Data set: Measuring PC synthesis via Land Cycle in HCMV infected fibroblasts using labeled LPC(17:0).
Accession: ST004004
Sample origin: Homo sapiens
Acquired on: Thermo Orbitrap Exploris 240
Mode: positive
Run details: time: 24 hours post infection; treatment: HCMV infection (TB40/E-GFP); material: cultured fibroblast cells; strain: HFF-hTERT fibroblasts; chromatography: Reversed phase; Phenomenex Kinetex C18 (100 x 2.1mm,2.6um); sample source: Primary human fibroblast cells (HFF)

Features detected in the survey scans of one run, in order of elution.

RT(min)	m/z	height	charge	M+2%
5.60	334.310	7.5e4	-	-
5.60	693.531	6.7e4	-	-
5.61	355.252	2.2e5	-	-
5.61	431.169	1.4e5	-	-
5.61	641.404	1.2e5	-	-
5.61	313.205	1.1e5	-	-
5.61	363.182	1.1e5	-	-
5.61	499.157	7.6e4	-	-
5.61	732.518	7.4e4	-	-
5.62	552.402	1.5e5	1	-
5.62	295.195	1.1e5	-	-
5.62	563.429	7.5e4	-	-
5.62	573.416	6.2e4	-	-
5.63	664.585	2.8e5	1	-
5.63	664.455	2.3e5	-	-
5.63	551.434	1.2e5	-	-
5.63	458.420	7.6e4	-	-
5.64	653.503	2.1e5	1	-
5.64	360.347	1.3e5	-	-
5.64	642.603	1.1e5	-	-
5.64	711.500	7.1e4	-	-
5.65	343.321	7.5e5	1	-
5.65	451.300	6.4e5	1	-
5.65	773.588	4.0e5	1	-
5.65	368.425	2.7e5	1	-
5.65	424.308	2.5e5	-	-
5.65	446.345	2.4e5	1	-
5.65	446.420	1.7e5	-	-
5.65	500.448	1.6e5	-	-
5.65	721.490	1.5e5	-	-
5.65	726.642	1.4e5	-	-
5.65	810.736	1.4e5	-	-
5.65	423.268	1.4e5	-	-
5.65	485.272	1.3e5	-	-
5.65	445.349	1.2e5	-	-
5.65	437.273	1.2e5	-	-
5.65	852.728	1.1e5	-	-
5.65	707.599	1.0e5	-	-
5.65	517.273	9.7e4	-	-
5.65	472.417	9.2e4	-	-
5.65	768.578	7.6e4	-	-
5.65	797.566	7.5e4	-	-
5.65	858.586	7.4e4	-	-
5.65	465.316	6.9e4	-	-
5.66	385.312	8.4e5	1	-
5.66	741.640	7.3e5	-	-
5.66	425.304	7.2e5	1	-
5.66	812.714	6.3e5	1	-
5.66	416.354	5.9e5	1	-
5.66	825.734	5.7e5	-	-
5.66	444.385	5.5e5	1	-
5.66	406.298	5.5e5	-	-
5.66	443.268	5.4e5	1	-
5.66	397.272	5.1e5	1	-
5.66	746.595	4.8e5	-	-
5.66	688.499	4.2e5	1	13
5.66	767.636	3.9e5	1	-
5.66	769.646	3.4e5	1	-
5.66	421.309	3.4e5	-	-
5.66	449.285	3.2e5	1	-
5.66	764.606	3.1e5	-	-
5.66	450.304	2.9e5	-	-
5.66	485.436	2.6e5	-	-
5.66	449.341	2.6e5	1	-
5.66	693.455	2.5e5	1	-
5.66	798.719	2.5e5	1	-
5.66	714.624	2.4e5	1	-
5.66	469.311	2.4e5	-	-
5.66	428.279	2.3e5	-	-
5.66	791.598	2.0e5	1	-
5.66	723.612	1.9e5	-	-
5.66	399.327	1.8e5	-	-
5.66	415.358	1.8e5	-	-
5.66	528.479	1.7e5	-	-
5.66	801.577	1.7e5	-	-
5.66	783.613	1.5e5	1	-
5.66	732.553	1.5e5	1	-
5.66	495.307	1.4e5	-	-
5.66	468.315	1.4e5	-	-
5.66	327.326	1.4e5	-	-
5.66	763.564	1.3e5	-	-
5.66	504.443	1.3e5	-	-
5.66	613.182	1.2e5	-	-
5.66	790.602	1.1e5	-	-
5.66	345.336	1.0e5	-	-
5.66	1080.920	1.0e5	-	-
5.66	299.294	1.0e5	-	-
5.66	728.639	9.5e4	-	-
5.66	419.243	9.4e4	-	-
5.66	762.218	9.2e4	-	-
5.66	731.597	8.9e4	-	-
5.66	439.319	8.8e4	-	-
5.66	735.565	8.3e4	-	-
5.66	774.528	8.2e4	-	-
5.66	713.627	8.1e4	-	-
5.66	449.273	8.0e4	-	-
5.66	811.716	7.9e4	-	-
5.66	213.185	7.8e4	-	-
5.66	516.293	7.6e4	-	-
5.66	377.196	6.7e4	-	-
5.66	466.274	6.6e4	-	-
5.66	471.214	6.2e4	-	-
5.67	750.528	7.2e5	1	-
5.67	771.574	5.8e5	-	-
5.67	784.682	3.3e5	1	-
5.67	769.574	3.1e5	1	-
5.67	578.418	2.5e5	-	-
5.67	249.258	2.4e5	-	-
5.67	443.389	2.0e5	-	-
5.67	384.316	1.9e5	-	-
5.67	467.351	1.8e5	-	-
5.67	616.397	1.7e5	-	-
5.67	809.610	1.6e5	-	-
5.67	719.579	1.5e5	1	-
5.67	384.327	1.5e5	-	-
5.67	418.389	1.4e5	-	-
5.67	483.271	1.4e5	-	-
5.67	296.295	1.4e5	-	-
5.67	420.348	1.2e5	-	-
5.67	472.285	1.2e5	-	-
5.67	429.319	8.3e4	-	-
5.67	783.686	8.2e4	-	-
5.67	841.578	8.0e4	-	-
5.67	494.311	7.9e4	-	-
5.67	531.272	6.9e4	-	-
5.67	906.259	6.4e4	-	-
5.67	482.404	6.4e4	-	-
5.68	310.310	9.0e5	1	-
5.68	465.250	1.7e5	-	-
5.68	702.214	1.5e5	-	-
5.68	511.255	1.3e5	-	-
5.68	441.373	1.1e5	-	-
5.68	772.511	1.0e5	-	-
5.68	439.256	9.2e4	-	-
5.69	429.276	6.3e5	1	-
5.69	419.352	1.3e5	-	-
5.69	533.237	1.3e5	-	-
5.69	579.243	6.8e4	-	-
5.69	816.640	6.5e4	-	-
5.70	367.336	1.8e5	-	-
5.70	752.534	8.3e4	-	-
5.70	473.283	8.0e4	-	-
5.70	579.421	7.6e4	-	-
5.70	469.220	7.5e4	-	-
5.72	298.310	1.0e5	-	-
5.73	1125.689	1.5e5	1	35
5.73	677.582	1.2e5	1	-
5.73	1147.669	8.8e4	1	-
5.73	703.214	6.3e4	-	-
5.74	825.678	3.8e5	1	11
5.74	495.383	3.7e5	1	-
5.74	342.337	1.8e5	1	-
5.74	453.336	1.7e5	1	-
5.74	327.227	1.2e5	-	-
5.74	278.245	8.8e4	-	-
5.74	749.581	8.1e4	1	-
5.74	407.277	7.3e4	-	-
5.75	402.322	5.0e5	1	-
5.75	321.210	1.1e5	-	-
5.75	394.347	1.0e5	-	-
5.75	486.415	9.4e4	-	-
5.75	389.198	9.0e4	-	-
5.75	723.536	7.7e4	-	-
5.75	719.630	7.5e4	-	-
5.75	457.185	7.5e4	-	-
5.75	440.358	6.3e4	-	-
5.76	616.463	1.3e5	1	-
5.76	353.303	8.2e4	-	-
5.76	439.357	6.7e4	-	-
5.76	732.518	6.3e4	1	-
5.77	883.719	3.7e5	1	14
5.77	441.355	2.4e5	1	-
5.77	383.331	1.1e5	-	-
5.77	419.373	8.6e4	-	-
5.77	622.444	8.5e4	1	-
5.79	423.323	7.6e5	1	-
5.79	331.321	7.2e4	-	-
5.80	502.462	1.4e5	1	-
5.80	494.361	1.1e5	1	-
5.80	813.600	8.0e4	1	-
5.82	336.326	4.1e5	1	-
5.82	1151.704	9.1e4	1	-
5.82	1173.686	6.6e4	1	-
5.83	941.761	2.0e5	1	15
5.83	319.299	6.3e4	-	-
5.84	240.269	2.6e5	1	-
5.84	325.310	1.6e5	1	-
5.84	674.505	9.7e4	1	-
5.84	417.275	8.8e4	1	34
5.84	471.384	8.4e4	-	-
5.86	383.316	1.1e5	1	-
5.86	770.533	9.9e4	-	-
5.87	1139.704	9.1e4	1	-
5.88	467.352	4.5e5	1	-
5.88	686.442	1.6e5	1	-
5.88	397.274	9.7e4	-	-
5.88	424.342	8.4e4	-	-
5.88	628.530	6.8e4	-	-
5.88	691.397	6.2e4	1	-
5.88	678.507	6.2e4	1	-
